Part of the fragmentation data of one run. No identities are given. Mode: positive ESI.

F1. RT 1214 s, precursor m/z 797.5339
strong (>30%): 797.5303
medium (5-30%): 795.5156 115.0862
weak (<5%): 197.0820

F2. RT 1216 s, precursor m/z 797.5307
strong (>30%): 797.5303
medium (5-30%): 795.5140 115.0870
weak (<5%): 197.0821

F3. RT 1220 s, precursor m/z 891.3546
strong (>30%): 891.3505
medium (5-30%): 415.1422 311.2581 118.0871

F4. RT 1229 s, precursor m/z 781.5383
strong (>30%): 781.5354
medium (5-30%): 197.0813 115.0869

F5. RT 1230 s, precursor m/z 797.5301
strong (>30%): 797.5283 795.5149
medium (5-30%): 115.0872

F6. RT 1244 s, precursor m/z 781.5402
strong (>30%): 781.5372
medium (5-30%): 779.5206 391.2940 148.0036 115.0861

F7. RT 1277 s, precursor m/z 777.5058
strong (>30%): 777.5052
medium (5-30%): 197.0808 115.0862
weak (<5%): 95.0854

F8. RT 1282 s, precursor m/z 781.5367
strong (>30%): 781.5341 779.5178
medium (5-30%): 778.5061 115.0864
weak (<5%): 70.0649

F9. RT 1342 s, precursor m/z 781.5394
strong (>30%): 781.5372
weak (<5%): 115.0864

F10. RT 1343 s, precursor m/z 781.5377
strong (>30%): 781.5380
weak (<5%): 201.1250

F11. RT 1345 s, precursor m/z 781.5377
strong (>30%): 781.5367
weak (<5%): 201.1264 115.0863

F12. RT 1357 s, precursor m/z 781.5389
strong (>30%): 781.5351
weak (<5%): 115.0868

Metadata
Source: Vibrio coralliilyticus
Instrument: impact II
Run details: material: bacterial culture from coral isolate; extract: dried (lyophilized) material
Keywords: microbeMAAST, Burkholderia, Virbrio
